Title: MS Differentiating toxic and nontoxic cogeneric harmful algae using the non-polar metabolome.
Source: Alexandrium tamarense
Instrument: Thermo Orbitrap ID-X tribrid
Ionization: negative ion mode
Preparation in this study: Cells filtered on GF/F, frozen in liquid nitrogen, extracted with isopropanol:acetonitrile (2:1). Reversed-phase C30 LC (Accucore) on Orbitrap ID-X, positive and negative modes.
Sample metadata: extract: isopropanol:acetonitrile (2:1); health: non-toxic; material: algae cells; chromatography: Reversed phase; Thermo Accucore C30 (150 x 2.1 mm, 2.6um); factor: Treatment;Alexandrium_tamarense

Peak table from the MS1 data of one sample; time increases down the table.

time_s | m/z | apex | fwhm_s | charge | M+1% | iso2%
99 | 546.328 | 9.6e4 | 3 | - | - | -
99 | 355.285 | 9.6e4 | 11 | - | - | -
99 | 249.150 | 9.4e4 | 7 | - | - | -
99 | 295.228 | 9.0e4 | 7 | - | - | -
100 | 450.267 | 3.8e5 | 3 | - | - | -
100 | 466.295 | 1.4e5 | 6 | - | - | -
100 | 585.099 | 8.0e4 | 4 | - | - | -
100 | 665.042 | 7.9e4 | 27 | - | - | -
100 | 873.054 | 7.6e4 | 10 | - | - | -
100 | 651.299 | 9.3e4 | 8 | - | - | -
101 | 547.348 | 4.1e5 | 5 | - | - | -
101 | 435.312 | 3.2e5 | 7 | 1 | 29 | -
101 | 1235.719 | 2.2e5 | 9 | 1 | 70 | 38
101 | 721.347 | 1.3e5 | 10 | - | - | -
101 | 771.381 | 1.3e5 | 8 | 1 | 40 | -
101 | 355.227 | 1.1e5 | 4 | - | - | -
102 | 397.227 | 1.3e5 | 7 | - | - | -
102 | 173.435 | 1.6e5 | 8 | - | - | -
102 | 618.960 | 1.2e5 | 4 | - | - | -
102 | 493.297 | 1.1e5 | 7 | - | - | -
102 | 585.319 | 1.1e5 | 7 | - | - | -
102 | 464.256 | 1.0e5 | 5 | - | - | -
102 | 268.986 | 7.9e4 | 17 | - | - | -
102 | 1797.088 | 7.9e4 | 2 | 1 | 74 | -
103 | 720.344 | 2.7e5 | 11 | - | - | -
103 | 736.323 | 1.6e5 | 11 | - | - | -
103 | 788.975 | 1.1e5 | 4 | - | - | -
103 | 387.026 | 1.0e5 | 22 | - | - | -
103 | 733.029 | 7.6e4 | 3 | - | - | -
103 | 381.264 | 2.9e5 | 6 | - | - | -
103 | 501.287 | 2.3e5 | 8 | 1 | 29 | -
103 | 1144.680 | 2.0e5 | 6 | 1 | 73 | 21
103 | 1157.703 | 1.6e5 | 8 | 1 | 74 | 29
103 | 327.190 | 1.1e5 | 4 | - | - | -
103 | 602.137 | 9.7e4 | 8 | - | - | -
103 | 445.242 | 9.1e4 | 4 | - | - | -
103 | 854.546 | 8.8e4 | 4 | - | - | -
103 | 441.253 | 8.8e4 | 4 | - | - | -
104 | 293.180 | 4.2e5 | 8 | 1 | 16 | -
104 | 506.304 | 2.5e5 | 7 | 1 | 47 | -
104 | 1447.919 | 1.3e5 | 6 | 1 | 91 | 56
104 | 610.636 | 9.7e4 | 8 | - | - | -
104 | 619.019 | 7.9e4 | 24 | - | - | -
104 | 683.401 | 1.2e5 | 6 | - | - | -
104 | 447.255 | 1.1e5 | 6 | - | - | -
104 | 355.227 | 9.3e4 | 2 | - | - | -
104 | 499.307 | 8.2e4 | 4 | - | - | -
104 | 709.288 | 7.4e4 | 13 | - | - | -
105 | 702.442 | 1.9e5 | 5 | - | - | -
105 | 393.228 | 1.6e5 | 7 | - | - | -
105 | 357.207 | 1.2e5 | 6 | - | - | -
105 | 1138.669 | 9.8e4 | 6 | 1 | 54 | -
105 | 754.295 | 8.4e4 | 11 | - | - | -
105 | 327.233 | 7.5e4 | 23 | - | - | -
105 | 421.220 | 1.8e5 | 4 | - | - | -
105 | 447.220 | 7.9e4 | 9 | - | - | -
105 | 446.245 | 7.6e4 | 8 | - | - | -
106 | 559.312 | 3.7e5 | 4 | 1 | 29 | -
106 | 562.253 | 2.4e5 | 3 | - | - | -
106 | 1070.664 | 8.6e4 | 4 | 1 | 61 | -
106 | 218.989 | 8.4e4 | 25 | - | - | -
106 | 519.027 | 8.4e4 | 7 | - | - | -
106 | 276.992 | 8.3e4 | 43 | - | - | -
106 | 504.147 | 8.0e4 | 6 | - | - | -
106 | 464.289 | 7.5e4 | 5 | - | - | -
107 | 392.247 | 1.9e5 | 4 | - | - | -
107 | 250.145 | 1.8e5 | 6 | - | - | -
107 | 664.406 | 8.5e4 | 7 | - | - | -
107 | 369.301 | 8.3e4 | 7 | - | - | -
107 | 273.017 | 8.2e4 | 7 | - | - | -
107 | 577.284 | 2.4e5 | 4 | 1 | 23 | -
107 | 297.244 | 2.3e5 | 6 | - | - | -
107 | 692.352 | 2.3e5 | 9 | 1 | 40 | -
107 | 837.431 | 1.6e5 | 3 | 1 | 37 | -
107 | 523.350 | 8.4e4 | 4 | - | - | -
107 | 337.029 | 8.1e4 | 30 | - | - | -
107 | 209.004 | 8.0e4 | 14 | - | - | -
108 | 291.008 | 1.4e5 | 10 | - | - | -
108 | 1023.517 | 1.1e5 | 8 | 1 | 68 | -
108 | 857.433 | 1.0e5 | 14 | 1 | 71 | -
108 | 731.365 | 9.8e4 | 6 | - | - | -
108 | 358.994 | 9.5e4 | 54 | - | - | -
108 | 601.029 | 7.7e4 | 27 | - | - | -
108 | 561.036 | 7.6e4 | 38 | - | - | -
108 | 719.365 | 7.4e4 | 5 | - | - | -
108 | 194.989 | 7.4e4 | 26 | - | - | -
108 | 520.350 | 2.4e5 | 6 | 1 | 27 | -
108 | 805.326 | 2.1e5 | 5 | - | - | -
108 | 623.273 | 1.5e5 | 3 | - | - | -
108 | 1021.502 | 1.2e5 | 19 | - | - | -
108 | 393.172 | 7.7e4 | 5 | - | - | -
109 | 340.203 | 3.2e5 | 4 | - | - | -
109 | 499.269 | 2.1e5 | 5 | 1 | 36 | 45
109 | 634.359 | 9.6e4 | 3 | - | - | -
109 | 481.258 | 3.8e5 | 7 | 1 | 23 | -
109 | 174.956 | 1.7e5 | 6 | - | - | -
109 | 668.957 | 8.6e4 | 8 | - | - | -
109 | 514.075 | 8.6e4 | 4 | - | - | -
109 | 153.868 | 7.6e4 | 2 | - | - | -
110 | 510.081 | 3.4e5 | 3 | 1 | 20 | 88
110 | 656.401 | 1.1e5 | 6 | - | - | -
110 | 571.288 | 9.8e4 | 4 | - | - | -
110 | 170.833 | 8.5e4 | 4 | - | - | -
110 | 497.025 | 8.0e4 | 7 | - | - | -
110 | 200.859 | 1.0e5 | 7 | - | - | -
110 | 515.266 | 7.6e4 | 3 | - | - | -
111 | 688.180 | 1.9e5 | 7 | 1 | 34 | -
111 | 1279.355 | 1.6e5 | 3 | 1 | 66 | 75
111 | 671.200 | 1.5e5 | 4 | 1 | 51 | -
111 | 707.161 | 1.4e5 | 6 | 1 | 45 | -
111 | 639.173 | 1.4e5 | 3 | - | - | -
111 | 659.236 | 1.2e5 | 6 | - | - | -
111 | 701.210 | 1.2e5 | 6 | - | - | -
111 | 756.433 | 9.9e4 | 5 | - | - | -
111 | 663.426 | 8.9e4 | 7 | 1 | 65 | -
111 | 433.012 | 7.7e4 | 30 | - | - | -
111 | 367.285 | 7.4e4 | 7 | - | - | -
112 | 159.975 | 2.7e5 | 11 | - | - | -
112 | 449.164 | 2.5e5 | 4 | 1 | 19 | -
112 | 485.283 | 1.5e5 | 6 | - | - | -
112 | 441.265 | 1.2e5 | 6 | - | - | -
112 | 898.971 | 1.2e5 | 4 | - | - | -
112 | 156.981 | 1.1e5 | 7 | - | - | -
112 | 733.380 | 1.1e5 | 7 | - | - | -
112 | 473.005 | 9.5e4 | 12 | - | - | -
112 | 725.379 | 1.8e5 | 4 | 1 | 28 | -
112 | 784.994 | 1.6e5 | 3 | - | - | -
112 | 418.263 | 1.4e5 | 5 | - | - | -
112 | 519.274 | 1.3e5 | 6 | - | - | -
112 | 395.244 | 1.3e5 | 7 | - | - | -
112 | 367.231 | 1.1e5 | 2 | - | - | -
112 | 362.237 | 8.1e4 | 4 | - | - | -
112 | 385.215 | 7.6e4 | 5 | - | - | -
112 | 1175.549 | 7.4e4 | 5 | - | - | -
113 | 423.236 | 3.8e5 | 6 | 1 | 24 | -
113 | 706.473 | 2.1e5 | 4 | - | - | -
113 | 449.236 | 2.1e5 | 6 | 1 | 29 | -
113 | 861.410 | 1.7e5 | 11 | 1 | 55 | -
113 | 353.212 | 1.3e5 | 6 | - | - | -
113 | 422.240 | 1.1e5 | 6 | - | - | -
113 | 826.460 | 4.2e5 | 4 | 1 | 34 | 19
113 | 506.162 | 2.6e5 | 5 | 1 | 29 | -
113 | 689.445 | 2.5e5 | 3 | 1 | 32 | -
113 | 757.511 | 2.1e5 | 7 | - | - | -
113 | 430.296 | 7.8e4 | 5 | - | - | -
113 | 673.338 | 7.7e4 | 7 | - | - | -
114 | 824.447 | 2.5e5 | 4 | 1 | 32 | -
114 | 299.099 | 1.7e5 | 12 | - | - | -
114 | 599.299 | 1.4e5 | 5 | - | - | -
114 | 419.302 | 1.4e5 | 14 | - | - | -
114 | 353.215 | 1.2e5 | 8 | - | - | -
114 | 695.368 | 8.7e4 | 4 | - | - | -
114 | 863.426 | 3.6e5 | 4 | 1 | 45 | 12
114 | 1263.360 | 3.4e5 | 5 | 1 | 108 | 67
114 | 835.415 | 1.5e5 | 3 | - | - | -
114 | 308.198 | 1.3e5 | 5 | - | - | -
114 | 891.457 | 9.9e4 | 6 | 1 | 52 | -
114 | 711.487 | 9.5e4 | 3 | - | - | -
114 | 962.490 | 9.4e4 | 5 | - | - | -
114 | 180.989 | 8.3e4 | 69 | - | - | -
114 | 653.301 | 7.6e4 | 13 | - | - | -
115 | 541.279 | 3.0e5 | 6 | - | - | -
115 | 629.225 | 2.6e5 | 5 | 1 | 39 | -
115 | 587.268 | 1.8e5 | 4 | - | - | -
115 | 671.474 | 1.2e5 | 6 | 1 | 61 | -
115 | 903.530 | 1.1e5 | 3 | - | - | -
115 | 823.542 | 1.1e5 | 6 | - | - | -
115 | 758.514 | 9.8e4 | 6 | - | - | -
115 | 737.171 | 3.0e5 | 6 | 1 | 45 | -
115 | 1247.365 | 2.2e5 | 4 | 1 | 82 | 61
115 | 979.381 | 1.2e5 | 4 | 1 | 49 | -
115 | 935.465 | 1.1e5 | 7 | 1 | 58 | -
115 | 969.433 | 1.0e5 | 3 | 1 | 78 | -
115 | 889.441 | 1.0e5 | 6 | 1 | 59 | -
115 | 397.238 | 8.1e4 | 8 | - | - | -
116 | 783.162 | 2.2e5 | 4 | 1 | 59 | -
116 | 455.244 | 1.9e5 | 4 | - | - | -
116 | 659.155 | 1.8e5 | 5 | 1 | 49 | -
116 | 699.357 | 1.3e5 | 5 | - | - | -
116 | 819.421 | 1.3e5 | 6 | - | - | -
116 | 1336.589 | 1.2e5 | 3 | - | - | -
116 | 869.548 | 9.7e4 | 7 | - | - | -
116 | 332.998 | 7.8e4 | 10 | - | - | -
116 | 1335.586 | 7.6e4 | 4 | - | - | -
117 | 463.286 | 3.1e5 | 3 | 1 | 33 | -
117 | 399.218 | 2.8e5 | 6 | 1 | 32 | -
117 | 1293.370 | 2.6e5 | 4 | 1 | 90 | 38
117 | 367.231 | 2.1e5 | 3 | - | - | -
117 | 851.447 | 2.1e5 | 5 | 1 | 50 | -
117 | 425.270 | 1.8e5 | 4 | - | - | -
117 | 264.161 | 1.6e5 | 8 | - | - | -
117 | 383.223 | 1.4e5 | 2 | - | - | -
117 | 917.435 | 1.3e5 | 2 | 1 | 71 | -
117 | 439.286 | 1.2e5 | 4 | - | - | -
117 | 913.367 | 8.4e4 | 3 | - | - | -
117 | 536.345 | 4.0e5 | 5 | 1 | 28 | -
117 | 343.227 | 2.7e5 | 7 | 1 | 25 | -
117 | 547.380 | 2.2e5 | 5 | 1 | 39 | -
117 | 969.556 | 2.1e5 | 3 | 1 | 71 | -
117 | 229.196 | 2.0e5 | 5 | - | - | -
117 | 353.004 | 9.0e4 | 12 | - | - | -
117 | 417.211 | 8.6e4 | 11 | - | - | -
117 | 374.111 | 8.1e4 | 3 | - | - | -
117 | 435.007 | 8.0e4 | 9 | - | - | -
118 | 1299.540 | 4.4e5 | 3 | 1 | 88 | 49
118 | 739.394 | 3.8e5 | 6 | 1 | 41 | -
118 | 402.114 | 1.8e5 | 6 | - | - | -
118 | 630.301 | 9.3e4 | 4 | - | - | -
118 | 425.327 | 8.9e4 | 7 | - | - | -
118 | 718.954 | 8.4e4 | 6 | - | - | -
118 | 903.542 | 8.3e4 | 6 | - | - | -
118 | 451.039 | 8.2e4 | 30 | - | - | -
118 | 417.017 | 7.7e4 | 13 | - | - | -
118 | 299.259 | 7.5e4 | 9 | - | - | -
118 | 463.023 | 7.4e4 | 7 | - | - | -
118 | 475.347 | 2.4e5 | 2 | - | - | -
118 | 828.567 | 2.4e5 | 5 | 1 | 44 | -
118 | 392.085 | 8.1e4 | 2 | - | - | -
119 | 274.190 | 3.5e5 | 6 | - | - | -
119 | 588.375 | 1.9e5 | 4 | 1 | 33 | -
119 | 1091.719 | 9.0e4 | 3 | 1 | 69 | -
119 | 795.417 | 7.7e4 | 4 | - | - | -
119 | 369.035 | 7.5e4 | 7 | - | - | -
120 | 602.352 | 4.8e5 | 6 | 1 | 31 | -
120 | 699.381 | 1.5e5 | 5 | - | - | -
120 | 659.117 | 1.4e5 | 6 | - | - | -
120 | 1654.089 | 1.3e5 | 4 | 1 | 88 | -
120 | 1310.804 | 1.2e5 | 3 | 1 | 90 | 52
120 | 648.344 | 1.1e5 | 7 | - | - | -
120 | 461.364 | 8.7e4 | 4 | - | - | -
120 | 369.243 | 8.5e4 | 4 | - | - | -
121 | 1305.710 | 4.2e5 | 4 | 2 | 84 | -
121 | 476.302 | 2.5e5 | 4 | 1 | 36 | -
121 | 429.286 | 1.9e5 | 5 | 1 | 23 | -
121 | 1513.099 | 1.5e5 | 3 | 1 | 84 | 58
121 | 1621.391 | 1.3e5 | 3 | 2 | 100 | -
121 | 1480.399 | 1.1e5 | 2 | 1 | 75 | -
121 | 449.251 | 1.0e5 | 2 | - | - | -
121 | 1795.581 | 9.5e4 | 2 | 2 | 164 | -
121 | 351.008 | 7.4e4 | 12 | - | - | -
121 | 381.231 | 4.3e5 | 4 | 1 | 21 | -
121 | 397.332 | 1.9e5 | 4 | - | - | -
121 | 1235.216 | 1.5e5 | 3 | 2 | 151 | -
121 | 771.396 | 1.2e5 | 4 | - | - | -
121 | 1795.078 | 1.1e5 | 4 | 1 | 144 | 108
121 | 1550.392 | 9.9e4 | 3 | 2 | 248 | -
121 | 1480.901 | 8.7e4 | 3 | 2 | 96 | -
121 | 1866.071 | 7.8e4 | 3 | 2 | 118 | -
121 | 645.343 | 7.4e4 | 4 | - | - | -
122 | 629.348 | 4.3e5 | 6 | 1 | 36 | -
122 | 692.459 | 3.7e5 | 4 | 1 | 39 | -
122 | 333.220 | 2.7e5 | 4 | 1 | 29 | 38
122 | 735.501 | 2.2e5 | 2 | - | - | -
122 | 441.301 | 2.1e5 | 4 | 1 | 41 | -
122 | 990.532 | 1.9e5 | 3 | 2 | 162 | -
122 | 395.244 | 1.3e5 | 4 | - | - | -
122 | 213.015 | 8.9e4 | 7 | - | - | -
122 | 879.431 | 8.5e4 | 7 | - | - | -
122 | 271.228 | 8.3e4 | 3 | - | - | -
122 | 727.394 | 8.0e4 | 10 | - | - | -
123 | 711.501 | 5.1e5 | 3 | - | - | -
123 | 689.246 | 5.0e5 | 5 | 1 | 37 | -
123 | 594.385 | 3.6e5 | 5 | 1 | 37 | -
123 | 705.241 | 2.1e5 | 4 | 1 | 46 | -
123 | 425.252 | 2.0e5 | 4 | - | - | -
123 | 451.251 | 1.8e5 | 4 | - | - | -
123 | 769.441 | 1.7e5 | 6 | 1 | 50 | -
123 | 883.452 | 1.5e5 | 3 | 1 | 40 | -
123 | 580.339 | 1.5e5 | 4 | - | - | -
123 | 339.290 | 9.4e4 | 6 | - | - | -
123 | 551.033 | 8.9e4 | 20 | - | - | -
123 | 397.260 | 8.5e4 | 4 | - | - | -
123 | 743.341 | 1.1e5 | 5 | - | - | -
123 | 543.334 | 9.0e4 | 11 | - | - | -
124 | 863.483 | 3.6e5 | 6 | 1 | 53 | -
124 | 618.385 | 1.6e5 | 9 | 1 | 40 | -
124 | 508.178 | 9.2e4 | 3 | - | - | -
124 | 665.325 | 3.8e5 | 4 | 1 | 44 | 35
124 | 734.186 | 3.5e5 | 4 | 1 | 47 | 19
124 | 383.328 | 2.5e5 | 4 | - | - | -
124 | 1128.541 | 1.9e5 | 3 | 1 | 80 | -
124 | 692.344 | 1.4e5 | 3 | - | - | -
124 | 863.426 | 1.4e5 | 5 | - | - | -
124 | 773.413 | 1.4e5 | 6 | - | - | -
124 | 1174.547 | 1.4e5 | 3 | 1 | 67 | -
124 | 684.171 | 1.3e5 | 5 | - | - | -
124 | 413.270 | 1.3e5 | 7 | - | - | -
124 | 887.481 | 9.6e4 | 10 | 1 | 75 | -
124 | 928.485 | 9.6e4 | 7 | - | - | -
125 | 425.258 | 4.8e5 | 4 | 1 | 24 | -
125 | 1271.535 | 4.0e5 | 6 | 1 | 29 | -
125 | 756.490 | 3.7e5 | 4 | 1 | 43 | -
125 | 661.485 | 3.4e5 | 3 | 1 | 39 | -
125 | 275.202 | 2.1e5 | 5 | - | - | -
125 | 1083.490 | 1.2e5 | 2 | - | - | -
125 | 699.357 | 9.0e4 | 8 | - | - | -
125 | 561.383 | 8.2e4 | 3 | - | - | -
125 | 587.013 | 7.7e4 | 7 | - | - | -
125 | 375.127 | 4.8e5 | 3 | 1 | 20 | -
125 | 915.383 | 2.9e5 | 3 | 1 | 65 | -
125 | 809.436 | 2.6e5 | 3 | 1 | 49 | -
125 | 401.235 | 2.6e5 | 3 | - | - | -
125 | 299.099 | 2.1e5 | 23 | - | - | -
125 | 381.247 | 2.0e5 | 6 | - | - | -
125 | 746.359 | 1.6e5 | 5 | 2 | 71 | -
125 | 852.478 | 1.3e5 | 6 | - | - | -
125 | 493.070 | 1.1e5 | 3 | - | - | -
125 | 1317.540 | 1.1e5 | 4 | - | - | -
125 | 723.397 | 1.1e5 | 4 | - | - | -
125 | 963.495 | 9.7e4 | 3 | - | - | -
125 | 374.239 | 8.3e4 | 2 | - | - | -
125 | 1270.031 | 8.3e4 | 4 | - | - | -
125 | 670.417 | 8.1e4 | 3 | - | - | -
125 | 895.473 | 8.1e4 | 3 | - | - | -
126 | 375.236 | 4.8e5 | 3 | 1 | 23 | -
126 | 939.383 | 3.9e5 | 3 | 1 | 61 | -
126 | 688.180 | 3.8e5 | 4 | 1 | 27 | -
126 | 610.473 | 3.4e5 | 3 | - | - | -
126 | 538.316 | 3.3e5 | 6 | 1 | 41 | -
126 | 469.285 | 3.3e5 | 4 | 1 | 23 | -
126 | 1113.464 | 2.9e5 | 3 | 1 | 92 | 38
126 | 707.161 | 2.8e5 | 4 | 1 | 46 | -
126 | 515.339 | 2.2e5 | 4 | 1 | 32 | -
126 | 1326.363 | 1.6e5 | 2 | - | - | -
126 | 427.160 | 1.3e5 | 2 | - | - | -
126 | 877.499 | 1.2e5 | 5 | 1 | 57 | -
126 | 395.259 | 1.1e5 | 4 | - | - | -
126 | 589.323 | 1.0e5 | 5 | - | - | -
126 | 912.508 | 1.0e5 | 13 | - | - | -
126 | 1325.360 | 9.9e4 | 3 | - | - | -
126 | 768.951 | 9.3e4 | 5 | - | - | -
126 | 701.459 | 9.1e4 | 4 | - | - | -
126 | 807.457 | 8.6e4 | 3 | - | - | -
126 | 423.312 | 7.5e4 | 8 | - | - | -
126 | 987.515 | 2.0e5 | 4 | 1 | 73 | -
126 | 513.311 | 1.6e5 | 4 | - | - | -
126 | 349.236 | 1.6e5 | 3 | - | - | -
126 | 675.150 | 1.4e5 | 4 | - | - | -
126 | 458.162 | 1.3e5 | 3 | - | - | -
126 | 897.489 | 1.1e5 | 6 | - | - | -
126 | 861.410 | 1.0e5 | 9 | - | - | -
126 | 513.323 | 9.3e4 | 6 | - | - | -
126 | 367.231 | 8.5e4 | 6 | - | - | -
126 | 569.022 | 8.2e4 | 3 | - | - | -
127 | 172.830 | 2.7e5 | 7 | - | - | -
127 | 391.252 | 1.6e5 | 3 | - | - | -
127 | 533.305 | 1.2e5 | 4 | - | - | -
127 | 557.336 | 1.2e5 | 4 | - | - | -
127 | 1263.775 | 1.0e5 | 4 | 1 | 79 | -
127 | 785.436 | 9.9e4 | 4 | - | - | -
127 | 869.472 | 9.4e4 | 6 | - | - | -
127 | 875.444 | 8.1e4 | 27 | - | - | -
127 | 200.859 | 8.1e4 | 7 | - | - | -
127 | 413.025 | 7.9e4 | 7 | - | - | -
128 | 159.975 | 4.5e5 | 4 | - | - | -
128 | 1041.451 | 3.5e5 | 3 | 1 | 94 | -
128 | 1315.536 | 2.5e5 | 6 | 1 | 86 | -
128 | 710.505 | 2.0e5 | 4 | - | - | -
128 | 875.560 | 2.0e5 | 4 | 1 | 50 | -
128 | 772.501 | 1.5e5 | 4 | 1 | 77 | -
128 | 1271.033 | 9.7e4 | 4 | - | - | -
128 | 841.438 | 9.4e4 | 6 | 1 | 56 | -
128 | 775.430 | 8.8e4 | 4 | - | - | -
128 | 527.192 | 8.4e4 | 4 | - | - | -
128 | 662.346 | 4.8e5 | 5 | 1 | 49 | -
128 | 859.451 | 4.3e5 | 7 | 1 | 60 | -
128 | 719.140 | 2.7e5 | 3 | 1 | 38 | -
128 | 669.184 | 2.6e5 | 4 | 1 | 46 | -
128 | 423.291 | 2.2e5 | 6 | - | - | -
128 | 173.435 | 1.9e5 | 11 | - | - | -
128 | 701.373 | 1.5e5 | 5 | 1 | 34 | -
128 | 909.489 | 1.2e5 | 7 | - | - | -
128 | 871.565 | 1.2e5 | 3 | - | - | -
128 | 411.348 | 1.0e5 | 6 | - | - | -
128 | 401.270 | 1.0e5 | 4 | - | - | -
128 | 1532.026 | 9.7e4 | 3 | - | - | -
128 | 1900.887 | 9.4e4 | 4 | - | - | -
128 | 987.497 | 9.0e4 | 5 | - | - | -
128 | 1316.575 | 8.7e4 | 2 | - | - | -
128 | 962.564 | 8.2e4 | 11 | - | - | -
128 | 791.425 | 7.4e4 | 4 | - | - | -
129 | 684.433 | 4.8e5 | 4 | 1 | 36 | -
129 | 475.268 | 2.8e5 | 7 | 1 | 38 | -
129 | 523.305 | 2.3e5 | 3 | - | - | -
129 | 715.494 | 1.7e5 | 2 | - | - | -
129 | 511.269 | 1.3e5 | 5 | - | - | -
129 | 558.192 | 1.2e5 | 3 | - | - | -
129 | 325.184 | 1.1e5 | 7 | - | - | -
129 | 713.389 | 1.1e5 | 4 | - | - | -
129 | 893.494 | 2.3e5 | 9 | - | - | -
129 | 501.267 | 2.1e5 | 4 | - | - | -
129 | 723.417 | 2.0e5 | 3 | 1 | 55 | -
129 | 753.404 | 1.5e5 | 5 | 1 | 69 | -
129 | 885.468 | 1.3e5 | 4 | - | - | -
129 | 800.516 | 1.1e5 | 3 | - | - | -
129 | 1465.809 | 1.0e5 | 2 | 1 | 116 | -
130 | 1005.507 | 3.2e5 | 7 | 1 | 60 | -
130 | 839.454 | 2.9e5 | 4 | - | - | -
130 | 966.541 | 2.3e5 | 13 | - | - | -
130 | 1265.762 | 2.0e5 | 3 | 1 | 38 | -
